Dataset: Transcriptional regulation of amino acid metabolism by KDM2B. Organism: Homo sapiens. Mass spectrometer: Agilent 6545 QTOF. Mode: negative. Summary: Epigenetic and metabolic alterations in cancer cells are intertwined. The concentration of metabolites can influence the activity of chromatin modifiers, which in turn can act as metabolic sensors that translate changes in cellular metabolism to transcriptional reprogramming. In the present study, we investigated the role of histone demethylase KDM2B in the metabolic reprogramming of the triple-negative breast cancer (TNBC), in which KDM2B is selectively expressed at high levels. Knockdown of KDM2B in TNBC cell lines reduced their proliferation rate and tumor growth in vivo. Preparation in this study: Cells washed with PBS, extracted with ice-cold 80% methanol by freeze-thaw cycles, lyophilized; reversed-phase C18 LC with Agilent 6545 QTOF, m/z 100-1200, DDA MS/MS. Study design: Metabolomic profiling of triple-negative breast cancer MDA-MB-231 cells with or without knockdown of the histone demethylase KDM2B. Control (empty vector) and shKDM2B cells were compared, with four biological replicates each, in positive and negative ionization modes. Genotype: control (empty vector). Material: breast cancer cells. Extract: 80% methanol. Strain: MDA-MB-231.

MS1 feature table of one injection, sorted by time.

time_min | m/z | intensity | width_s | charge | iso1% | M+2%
1.46 | 308.8868 | 9.8e4 | 3 | - | - | -
1.46 | 297.0705 | 8.9e4 | 3 | - | - | -
1.46 | 496.9040 | 8.0e4 | 3 | - | - | -
1.46 | 233.0473 | 6.9e4 | 4 | - | - | -
1.46 | 234.0301 | 6.3e4 | 6 | - | - | -
1.46 | 764.0516 | 6.2e4 | 3 | - | - | -
1.46 | 412.9989 | 5.9e4 | 3 | - | - | -
1.46 | 345.0111 | 5.2e4 | 3 | - | - | -
1.46 | 278.0550 | 4.5e4 | 3 | - | - | -
1.46 | 282.9391 | 4.2e4 | 3 | - | - | -
1.47 | 288.0538 | 3.2e5 | 3 | - | - | -
1.47 | 111.0186 | 2.8e5 | 5 | - | - | -
1.47 | 302.0496 | 2.6e5 | 3 | - | - | -
1.47 | 244.9233 | 1.3e5 | 17 | - | - | -
1.47 | 579.9173 | 8.5e4 | 5 | - | - | -
1.47 | 531.9869 | 6.1e4 | 6 | - | - | -
1.47 | 583.9584 | 5.8e4 | 7 | - | - | -
1.47 | 360.0084 | 5.4e4 | 3 | - | - | -
1.47 | 595.0581 | 5.3e4 | 3 | - | - | -
1.47 | 544.9362 | 5.1e4 | 7 | - | - | -
1.49 | 585.9291 | 3.4e5 | 8 | - | - | -
1.49 | 206.0011 | 3.3e5 | 4 | - | - | -
1.49 | 192.0329 | 2.9e5 | 3 | - | - | -
1.49 | 214.0326 | 2.7e5 | 3 | - | - | -
1.49 | 261.9634 | 2.5e5 | 3 | - | - | -
1.49 | 266.0050 | 2.4e5 | 3 | - | - | -
1.49 | 521.9589 | 2.4e5 | 7 | - | - | -
1.49 | 607.9117 | 1.9e5 | 8 | - | - | -
1.49 | 244.0224 | 1.9e5 | 3 | - | - | -
1.49 | 197.8071 | 1.9e5 | 6 | - | - | -
1.49 | 98.0234 | 1.8e5 | 5 | - | - | -
1.49 | 247.9764 | 1.7e5 | 4 | - | - | -
1.49 | 182.0216 | 1.5e5 | 4 | - | - | -
1.49 | 263.9604 | 1.4e5 | 4 | - | - | -
1.49 | 267.0659 | 1.1e5 | 3 | - | - | -
1.49 | 587.9272 | 1.0e5 | 10 | - | - | -
1.49 | 319.9217 | 9.4e4 | 3 | - | - | -
1.49 | 595.9589 | 9.2e4 | 10 | - | - | -
1.49 | 199.8044 | 9.0e4 | 8 | - | - | -
1.49 | 269.9589 | 7.4e4 | 3 | - | - | -
1.49 | 665.8710 | 7.4e4 | 5 | - | - | -
1.49 | 218.0351 | 7.1e4 | 12 | - | - | -
1.49 | 271.9920 | 7.0e4 | 4 | - | - | -
1.49 | 318.8768 | 7.0e4 | 5 | - | - | -
1.49 | 321.9188 | 6.8e4 | 4 | - | - | -
1.49 | 404.9998 | 6.4e4 | 3 | - | - | -
1.49 | 337.0555 | 5.0e4 | 3 | - | - | -
1.49 | 662.1024 | 4.3e4 | 3 | - | - | -
1.49 | 293.0996 | 4.2e4 | 3 | - | - | -
1.49 | 122.0234 | 4.0e4 | 13 | - | - | -
1.49 | 601.9027 | 3.8e4 | 5 | - | - | -
1.49 | 644.9887 | 3.7e4 | 8 | - | - | -
1.49 | 723.8287 | 3.7e4 | 4 | - | - | -
1.49 | 557.9357 | 3.6e4 | 9 | - | - | -
1.49 | 260.0387 | 3.6e4 | 5 | - | - | -
1.49 | 281.0545 | 3.5e4 | 4 | - | - | -
1.50 | 268.8015 | 3.1e5 | 5 | - | - | -
1.50 | 214.8832 | 2.9e5 | 4 | - | - | -
1.50 | 189.0333 | 2.8e5 | 3 | - | - | -
1.50 | 234.8942 | 2.3e5 | 4 | - | - | -
1.50 | 238.9312 | 2.2e5 | 6 | - | - | -
1.50 | 256.8765 | 2.1e5 | 6 | - | - | -
1.50 | 272.8428 | 2.1e5 | 3 | - | - | -
1.50 | 208.8446 | 1.8e5 | 5 | - | - | -
1.50 | 266.8042 | 1.8e5 | 5 | - | - | -
1.50 | 195.8101 | 1.4e5 | 6 | - | - | -
1.50 | 218.8734 | 1.4e5 | 6 | - | - | -
1.50 | 230.8994 | 1.3e5 | 4 | - | - | -
1.50 | 278.8299 | 1.2e5 | 5 | - | - | -
1.50 | 330.8018 | 1.1e5 | 3 | - | - | -
1.50 | 609.9088 | 7.4e4 | 10 | - | - | -
1.50 | 388.7594 | 7.3e4 | 3 | - | - | -
1.50 | 230.0473 | 6.4e4 | 3 | - | - | -
1.50 | 326.7600 | 6.3e4 | 4 | - | - | -
1.50 | 667.8685 | 4.9e4 | 5 | - | - | -
1.50 | 286.0700 | 4.9e4 | 4 | - | - | -
1.50 | 316.8323 | 4.2e4 | 6 | - | - | -
1.50 | 372.7937 | 4.1e4 | 4 | - | - | -
1.50 | 542.8911 | 3.7e4 | 4 | - | - | -
1.50 | 354.8494 | 3.6e4 | 3 | - | - | -
1.50 | 745.9703 | 3.6e4 | 3 | - | - | -
1.50 | 210.9831 | 3.5e4 | 8 | - | - | -
1.51 | 215.0325 | 3.4e5 | 4 | - | - | -
1.51 | 198.9173 | 3.2e5 | 10 | - | - | -
1.51 | 210.8417 | 2.4e5 | 6 | - | - | -
1.51 | 170.9434 | 1.9e5 | 10 | - | - | -
1.51 | 220.8709 | 1.8e5 | 5 | - | - | -
1.51 | 228.9024 | 1.7e5 | 8 | - | - | -
1.51 | 222.9151 | 1.4e5 | 6 | - | - | -
1.51 | 164.8351 | 1.2e5 | 5 | - | - | -
1.51 | 288.8590 | 1.1e5 | 4 | - | - | -
1.51 | 232.9440 | 1.1e5 | 8 | - | - | -
1.51 | 119.9456 | 8.4e4 | 8 | - | - | -
1.51 | 258.8733 | 8.2e4 | 6 | - | - | -
1.51 | 276.8325 | 7.8e4 | 6 | - | - | -
1.51 | 314.8354 | 7.6e4 | 5 | - | - | -
1.51 | 236.8915 | 7.6e4 | 6 | - | - | -
1.51 | 550.1215 | 7.3e4 | 3 | - | - | -
1.51 | 296.8897 | 7.0e4 | 3 | - | - | -
1.51 | 184.0583 | 6.4e4 | 3 | - | - | -
1.51 | 140.9117 | 6.2e4 | 5 | - | - | -
1.51 | 174.0294 | 5.9e4 | 3 | - | - | -
1.51 | 359.1686 | 4.8e4 | 3 | - | - | -
1.51 | 308.9161 | 4.3e4 | 3 | - | - | -
1.51 | 395.1458 | 4.0e4 | 3 | - | - | -
1.51 | 239.0439 | 3.9e4 | 3 | - | - | -
1.51 | 374.9072 | 3.7e4 | 7 | - | - | -
1.51 | 364.8779 | 3.6e4 | 4 | - | - | -
1.52 | 282.9139 | 3.0e5 | 4 | - | - | -
1.52 | 286.9556 | 2.1e5 | 3 | - | - | -
1.52 | 528.1380 | 2.0e5 | 4 | 1 | 26 | -
1.52 | 284.9102 | 1.9e5 | 4 | - | - | -
1.52 | 194.0580 | 1.5e5 | 4 | - | - | -
1.52 | 240.9284 | 1.4e5 | 6 | - | - | -
1.52 | 180.0326 | 1.3e5 | 4 | - | - | -
1.52 | 298.8877 | 1.1e5 | 5 | - | - | -
1.52 | 340.8717 | 9.5e4 | 4 | - | - | -
1.52 | 292.9426 | 9.4e4 | 4 | - | - | -
1.52 | 199.0371 | 8.4e4 | 4 | - | - | -
1.52 | 249.9719 | 7.3e4 | 4 | - | - | -
1.52 | 316.9484 | 6.8e4 | 5 | - | - | -
1.52 | 342.8692 | 6.7e4 | 4 | - | - | -
1.52 | 260.9317 | 6.1e4 | 3 | - | - | -
1.52 | 266.9055 | 6.0e4 | 10 | - | - | -
1.52 | 356.8466 | 5.8e4 | 4 | - | - | -
1.52 | 695.9761 | 5.5e4 | 3 | - | - | -
1.52 | 251.9685 | 4.9e4 | 4 | - | - | -
1.52 | 314.0493 | 4.5e4 | 3 | - | - | -
1.52 | 384.9346 | 4.3e4 | 6 | - | - | -
1.52 | 673.9927 | 4.3e4 | 5 | - | - | -
1.52 | 118.9294 | 4.3e4 | 8 | - | - | -
1.52 | 300.8845 | 3.7e4 | 3 | - | - | -
1.52 | 400.8278 | 3.6e4 | 3 | - | - | -
1.53 | 213.0013 | 3.3e5 | 4 | - | - | -
1.53 | 313.0181 | 2.7e5 | 4 | - | - | -
1.53 | 117.0179 | 2.1e5 | 6 | - | - | -
1.53 | 497.1028 | 2.1e5 | 5 | 1 | 19 | -
1.53 | 320.0923 | 2.0e5 | 4 | - | - | -
1.53 | 242.9910 | 1.7e5 | 3 | - | - | -
1.53 | 335.0004 | 1.7e5 | 3 | - | - | -
1.53 | 356.9818 | 7.2e4 | 3 | - | - | -
1.53 | 519.0839 | 5.4e4 | 4 | - | - | -
1.53 | 302.9712 | 4.3e4 | 6 | - | - | -
1.54 | 217.1188 | 1.2e5 | 4 | - | - | -
1.54 | 210.0435 | 8.4e4 | 4 | - | - | -
1.54 | 100.0074 | 6.1e4 | 9 | - | - | -
1.56 | 536.0427 | 2.3e5 | 4 | 1 | 19 | -
1.56 | 299.0376 | 1.6e5 | 5 | - | - | -
1.56 | 392.0611 | 1.4e5 | 4 | - | - | -
1.56 | 795.0684 | 8.6e4 | 4 | - | - | -
1.56 | 594.0007 | 7.9e4 | 2 | - | - | -
1.56 | 525.9718 | 7.1e4 | 4 | - | - | -
1.56 | 811.0637 | 6.9e4 | 4 | - | - | -
1.56 | 581.9342 | 6.9e4 | 4 | - | - | -
1.56 | 646.0357 | 6.0e4 | 5 | - | - | -
1.56 | 572.0198 | 5.6e4 | 4 | - | - | -
1.56 | 634.0193 | 5.2e4 | 4 | - | - | -
1.56 | 259.0071 | 5.0e4 | 4 | - | - | -
1.56 | 612.0384 | 4.5e4 | 3 | - | - | -
1.56 | 577.8910 | 4.2e4 | 4 | - | - | -
1.56 | 178.0159 | 3.9e4 | 8 | - | - | -
1.56 | 229.9915 | 3.5e4 | 3 | - | - | -
1.57 | 523.9994 | 2.8e5 | 4 | 1 | 12 | -
1.57 | 683.1509 | 2.8e5 | 4 | 1 | 22 | -
1.57 | 773.0581 | 1.8e5 | 3 | - | - | -
1.57 | 519.9318 | 1.5e5 | 5 | 1 | 19 | 103
1.57 | 875.0344 | 1.4e5 | 4 | - | - | -
1.57 | 419.9888 | 1.3e5 | 3 | - | - | -
1.57 | 853.0527 | 1.2e5 | 4 | 1 | 21 | -
1.57 | 705.1339 | 1.1e5 | 3 | - | - | -
1.57 | 501.9921 | 9.7e4 | 3 | - | - | -
1.57 | 897.0167 | 9.0e4 | 4 | - | - | -
1.57 | 789.0806 | 9.0e4 | 4 | - | - | -
1.57 | 129.0545 | 8.5e4 | 22 | - | - | -
1.57 | 775.0574 | 7.9e4 | 3 | - | - | -
1.57 | 831.0207 | 7.6e4 | 3 | - | - | -
1.57 | 610.0573 | 6.9e4 | 4 | - | - | -
1.57 | 534.0037 | 6.7e4 | 4 | - | - | -
1.57 | 430.0183 | 6.6e4 | 2 | - | - | -
1.57 | 531.9588 | 6.4e4 | 4 | - | - | -
1.57 | 529.9590 | 6.0e4 | 4 | - | - | -
1.57 | 372.0634 | 5.9e4 | 4 | - | - | -
1.57 | 817.0486 | 5.8e4 | 3 | - | - | -
1.57 | 750.0588 | 5.5e4 | 3 | - | - | -
1.57 | 480.0787 | 4.6e4 | 4 | - | - | -
1.57 | 86.0232 | 4.1e4 | 5 | - | - | -
1.57 | 497.9506 | 4.1e4 | 4 | - | - | -
1.57 | 452.0834 | 4.0e4 | 3 | - | - | -
1.57 | 409.0510 | 3.6e4 | 3 | - | - | -
1.57 | 559.9510 | 3.5e4 | 4 | - | - | -
1.58 | 394.0457 | 1.7e5 | 4 | - | - | -
1.58 | 434.0650 | 1.1e5 | 4 | - | - | -
1.58 | 228.0638 | 1.1e5 | 15 | - | - | -
1.58 | 142.0498 | 6.2e4 | 8 | - | - | -
1.58 | 604.9059 | 4.5e4 | 9 | - | - | -
1.58 | 196.0374 | 4.4e4 | 3 | - | - | -
1.58 | 160.0605 | 4.4e4 | 4 | - | - | -
1.59 | 180.9721 | 2.8e5 | 9 | - | - | -
1.59 | 248.0402 | 2.3e5 | 4 | - | - | -
1.59 | 173.0058 | 1.3e5 | 4 | - | - | -
1.59 | 709.1132 | 1.2e5 | 8 | - | - | -
1.59 | 189.0204 | 1.1e5 | 8 | - | - | -
1.59 | 245.0307 | 1.1e5 | 3 | - | - | -
1.59 | 567.9150 | 1.0e5 | 6 | - | - | -
1.59 | 88.0025 | 5.2e4 | 7 | - | - | -
1.59 | 247.0276 | 4.2e4 | 4 | - | - | -
1.59 | 170.0228 | 3.5e4 | 4 | - | - | -
1.60 | 166.0501 | 1.1e5 | 3 | - | - | -
1.60 | 697.1045 | 9.6e4 | 2 | - | - | -
1.60 | 301.0652 | 5.9e4 | 4 | - | - | -
1.61 | 360.0480 | 2.9e5 | 3 | - | - | -
1.61 | 733.1127 | 2.6e5 | 3 | - | - | -
1.61 | 835.0565 | 2.1e5 | 3 | - | - | -
1.61 | 206.0664 | 2.1e5 | 3 | - | - | -
1.61 | 205.0516 | 5.7e4 | 4 | - | - | -
1.63 | 711.1396 | 3.6e5 | 6 | 1 | 27 | -
1.63 | 325.0709 | 3.5e5 | 4 | - | - | -
1.63 | 390.0389 | 2.8e5 | 5 | - | - | -
1.63 | 667.1331 | 2.5e5 | 6 | 1 | 23 | -
1.63 | 405.0577 | 2.4e5 | 7 | - | - | -
1.63 | 651.1165 | 1.6e5 | 3 | - | - | -
1.63 | 749.1012 | 1.5e5 | 8 | - | - | -
1.63 | 595.1505 | 1.0e5 | 6 | - | - | -
1.63 | 406.0485 | 9.7e4 | 6 | - | - | -
1.63 | 123.0075 | 5.7e4 | 17 | - | - | -
1.63 | 431.0920 | 5.6e4 | 11 | - | - | -
1.63 | 297.0767 | 5.5e4 | 3 | - | - | -
1.64 | 1084.7764 | 2.8e5 | 3 | 2 | 134 | -
1.64 | 931.2367 | 2.5e5 | 3 | 2 | 108 | -
1.64 | 370.0557 | 2.4e5 | 4 | - | - | -
1.64 | 320.0550 | 2.3e5 | 6 | - | - | -
1.64 | 305.0875 | 1.9e5 | 4 | - | - | -
1.64 | 661.1463 | 1.8e5 | 4 | - | - | -
1.64 | 936.2408 | 1.7e5 | 4 | - | - | -
1.64 | 611.1442 | 1.6e5 | 3 | - | - | -
1.64 | 321.0629 | 1.4e5 | 4 | - | - | -
1.64 | 538.1471 | 1.2e5 | 4 | - | - | -
1.64 | 627.1394 | 1.1e5 | 6 | - | - | -
1.64 | 255.0822 | 6.2e4 | 8 | - | - | -
1.65 | 336.0507 | 3.2e5 | 8 | - | - | -
1.65 | 629.1560 | 3.2e5 | 5 | - | - | -
1.65 | 952.2330 | 1.8e5 | 3 | - | - | -
1.65 | 254.0778 | 1.8e5 | 5 | - | - | -
1.65 | 677.1407 | 1.2e5 | 4 | - | - | -
1.65 | 1090.2824 | 9.5e4 | 3 | - | - | -
1.65 | 274.1049 | 8.7e4 | 6 | - | - | -
1.65 | 1020.2033 | 8.0e4 | 4 | - | - | -
1.65 | 160.0064 | 7.5e4 | 3 | - | - | -
1.66 | 945.2168 | 1.6e5 | 3 | 2 | 63 | -
1.66 | 1109.2502 | 1.4e5 | 4 | 2 | 82 | -
1.66 | 866.6606 | 1.3e5 | 5 | - | - | -
1.66 | 337.0827 | 1.1e5 | 4 | - | - | -
1.66 | 228.0988 | 1.0e5 | 3 | - | - | -
1.66 | 791.1018 | 8.6e4 | 10 | - | - | -
1.66 | 156.0291 | 7.9e4 | 8 | - | - | -
1.67 | 278.1248 | 2.2e5 | 9 | - | - | -
1.67 | 419.4453 | 1.8e5 | 4 | - | - | -
1.67 | 662.6034 | 1.7e5 | 3 | - | - | -
1.67 | 726.1182 | 1.4e5 | 4 | - | - | -
1.67 | 744.1283 | 1.1e5 | 3 | - | - | -
1.67 | 969.6874 | 1.0e5 | 3 | - | - | -
1.67 | 692.1126 | 9.1e4 | 4 | - | - | -
1.67 | 555.1066 | 8.3e4 | 4 | - | - | -
1.67 | 867.1583 | 5.9e4 | 5 | - | - | -
1.67 | 369.0721 | 5.8e4 | 7 | - | - | -
1.68 | 991.1658 | 3.2e5 | 6 | 1 | 40 | -
1.68 | 418.0907 | 2.0e5 | 6 | - | - | -
1.68 | 752.1339 | 2.0e5 | 3 | - | - | -
1.68 | 708.1078 | 2.0e5 | 6 | - | - | -
1.68 | 837.1498 | 1.4e5 | 3 | - | - | -
1.68 | 126.9968 | 1.2e5 | 6 | - | - | -
1.68 | 377.1135 | 9.3e4 | 4 | - | - | -
1.68 | 891.1307 | 9.2e4 | 3 | - | - | -
1.70 | 503.1077 | 2.0e5 | 3 | - | - | -
1.70 | 760.0792 | 1.7e5 | 4 | - | - | -
1.70 | 249.0549 | 1.4e5 | 5 | - | - | -
1.70 | 204.0327 | 9.1e4 | 6 | - | - | -
1.70 | 586.0599 | 7.0e4 | 4 | - | - | -
1.70 | 755.0948 | 4.7e4 | 3 | - | - | -
1.70 | 197.0660 | 4.1e4 | 11 | - | - | -
1.71 | 124.9997 | 3.2e5 | 6 | - | - | -
1.71 | 159.0460 | 2.6e5 | 3 | - | - | -
1.71 | 363.0983 | 2.3e5 | 3 | - | - | -
1.71 | 730.0910 | 2.3e5 | 5 | 1 | 31 | -
1.71 | 172.0290 | 2.2e5 | 6 | - | - | -
1.71 | 440.0719 | 1.5e5 | 3 | - | - | -
1.71 | 584.0465 | 1.3e5 | 6 | - | - | -
1.71 | 286.0542 | 1.0e5 | 3 | - | - | -
1.71 | 679.1083 | 7.9e4 | 3 | - | - | -
1.72 | 396.0452 | 3.2e5 | 3 | - | - | -
1.72 | 189.0205 | 2.6e5 | 18 | - | - | -
1.72 | 410.1241 | 2.2e5 | 4 | - | - | -
1.72 | 720.0612 | 2.1e5 | 3 | - | - | -
1.72 | 313.0515 | 1.3e5 | 2 | - | - | -
1.72 | 190.0395 | 1.2e5 | 6 | - | - | -
1.72 | 231.9991 | 1.2e5 | 3 | - | - | -
1.72 | 388.0141 | 1.2e5 | 3 | - | - | -
1.72 | 443.9755 | 6.5e4 | 3 | - | - | -
1.72 | 448.0179 | 5.0e4 | 3 | - | - | -
1.73 | 244.0509 | 3.2e5 | 3 | - | - | -
1.73 | 208.9827 | 3.0e5 | 4 | - | - | -
1.73 | 269.0254 | 2.3e5 | 3 | - | - | -
1.73 | 231.0309 | 1.5e5 | 3 | - | - | -
1.73 | 476.0955 | 1.2e5 | 3 | - | - | -
1.73 | 230.0349 | 7.8e4 | 3 | - | - | -
1.73 | 413.0807 | 5.9e4 | 4 | - | - | -
1.73 | 648.9338 | 4.7e4 | 3 | - | - | -
1.73 | 160.0288 | 4.6e4 | 3 | - | - | -
1.74 | 256.0940 | 2.5e5 | 4 | - | - | -
1.74 | 204.9876 | 1.9e5 | 3 | - | - | -
1.74 | 542.0675 | 1.5e5 | 4 | - | - | -
1.74 | 224.9989 | 1.3e5 | 4 | - | - | -
1.74 | 503.9595 | 6.6e4 | 15 | - | - | -
1.74 | 277.0374 | 6.5e4 | 4 | - | - | -
1.74 | 124.0061 | 6.2e4 | 19 | - | - | -
1.74 | 628.0573 | 5.3e4 | 8 | - | - | -
1.74 | 424.9778 | 5.3e4 | 10 | - | - | -
1.74 | 422.9983 | 4.9e4 | 6 | - | - | -
1.74 | 585.9295 | 4.8e4 | 10 | - | - | -
1.74 | 166.0135 | 4.5e4 | 9 | - | - | -
1.74 | 102.0182 | 4.1e4 | 17 | - | - | -
1.75 | 498.1037 | 2.9e5 | 4 | 1 | 18 | -
1.75 | 408.0112 | 2.1e5 | 4 | - | - | -
1.75 | 346.1255 | 1.8e5 | 3 | - | - | -
1.75 | 359.0488 | 1.6e5 | 3 | - | - | -
1.75 | 361.0390 | 1.2e5 | 3 | - | - | -
1.75 | 325.0153 | 1.2e5 | 3 | - | - | -
1.75 | 332.9610 | 1.1e5 | 4 | - | - | -
1.75 | 884.0666 | 6.5e4 | 4 | - | - | -
1.75 | 262.0389 | 5.7e4 | 4 | - | - | -
1.75 | 403.1955 | 4.5e4 | 4 | - | - | -
1.76 | 427.0104 | 3.5e5 | 4 | 1 | 12 | -
1.76 | 310.9787 | 3.2e5 | 6 | - | - | -
1.76 | 368.9629 | 3.0e5 | 5 | - | - | -
1.76 | 249.0914 | 2.5e5 | 4 | - | - | -
1.76 | 272.9573 | 1.4e5 | 5 | - | - | -
1.76 | 448.9923 | 1.1e5 | 4 | - | - | -
1.76 | 291.0531 | 9.9e4 | 4 | - | - | -
1.76 | 328.9185 | 5.7e4 | 5 | - | - | -
1.76 | 381.0302 | 5.3e4 | 3 | - | - | -
1.76 | 619.0376 | 5.1e4 | 4 | - | - | -
1.76 | 625.9474 | 4.1e4 | 11 | - | - | -
1.76 | 524.9869 | 3.7e4 | 3 | - | - | -
1.76 | 292.0363 | 3.7e4 | 3 | - | - | -
1.76 | 289.9366 | 3.5e4 | 4 | - | - | -
1.78 | 213.0012 | 3.4e5 | 5 | - | - | -
1.78 | 280.9888 | 3.1e5 | 6 | - | - | -
1.78 | 216.0191 | 2.4e5 | 6 | - | - | -
1.78 | 275.0220 | 1.9e5 | 4 | - | - | -
1.78 | 293.0323 | 1.5e5 | 4 | - | - | -
1.78 | 203.0485 | 1.5e5 | 4 | - | - | -
1.78 | 390.9447 | 1.2e5 | 5 | - | - | -
1.78 | 264.9519 | 7.1e4 | 6 | - | - | -
1.78 | 85.0281 | 7.0e4 | 4 | - | - | -
1.78 | 306.9366 | 6.9e4 | 4 | - | - | -
1.78 | 380.1132 | 6.0e4 | 4 | - | - | -
1.78 | 275.9975 | 5.5e4 | 4 | - | - | -
1.78 | 296.9629 | 5.1e4 | 4 | - | - | -
1.78 | 286.9341 | 4.5e4 | 5 | - | - | -
1.78 | 318.1308 | 4.4e4 | 4 | - | - | -
1.78 | 308.9344 | 4.3e4 | 4 | - | - | -
1.79 | 364.0826 | 1.6e5 | 4 | - | - | -
1.79 | 347.1102 | 1.6e5 | 8 | 1 | 25 | -
1.79 | 198.9172 | 1.3e5 | 11 | - | - | -
1.79 | 261.0231 | 1.3e5 | 4 | - | - | -
1.79 | 342.0760 | 7.8e4 | 4 | - | - | -
1.79 | 263.0214 | 4.9e4 | 6 | - | - | -
1.79 | 319.1141 | 4.6e4 | 6 | - | - | -
1.79 | 348.9762 | 4.4e4 | 3 | - | - | -
1.80 | 529.1238 | 3.1e5 | 4 | 1 | 23 | -
1.80 | 142.9951 | 2.7e5 | 11 | - | - | -
1.80 | 225.0613 | 8.2e4 | 53 | - | - | -
1.80 | 403.9989 | 7.9e4 | 9 | - | - | -
1.80 | 551.1051 | 4.8e4 | 4 | - | - | -
1.80 | 274.0254 | 4.1e4 | 4 | - | - | -
1.80 | 499.9755 | 4.0e4 | 9 | - | - | -
1.80 | 305.0303 | 3.7e4 | 5 | - | - | -
1.81 | 289.0674 | 2.1e5 | 4 | - | - | -
1.81 | 243.0620 | 1.8e5 | 5 | - | - | -
1.81 | 434.1346 | 1.2e5 | 4 | 1 | 13 | -
1.81 | 244.9233 | 6.7e4 | 9 | - | - | -
1.81 | 228.0637 | 5.9e4 | 12 | - | - | -
1.82 | 302.0994 | 3.4e5 | 4 | - | - | -
1.82 | 154.9270 | 3.0e5 | 11 | - | - | -
1.82 | 164.9561 | 2.3e5 | 10 | - | - | -
1.82 | 295.0966 | 1.6e5 | 4 | - | - | -
1.82 | 755.0768 | 1.1e5 | 10 | 1 | 32 | -
1.82 | 180.9721 | 9.9e4 | 7 | - | - | -
1.82 | 660.1558 | 8.3e4 | 4 | - | - | -
1.82 | 234.8942 | 6.9e4 | 10 | - | - | -
1.82 | 682.1398 | 6.1e4 | 3 | 1 | 24 | -
1.82 | 463.9997 | 5.2e4 | 11 | - | - | -
1.82 | 603.9659 | 3.7e4 | 11 | - | - | -
1.84 | 204.0424 | 2.9e5 | 4 | - | - | -
1.84 | 150.0549 | 1.5e5 | 4 | - | - | -
1.84 | 548.0716 | 1.0e5 | 5 | 1 | 20 | 40
1.84 | 206.0396 | 8.8e4 | 3 | - | - | -
1.84 | 231.0983 | 7.2e4 | 4 | - | - | -
1.84 | 162.8380 | 6.7e4 | 17 | - | - | -
1.84 | 166.0501 | 5.5e4 | 4 | - | - | -
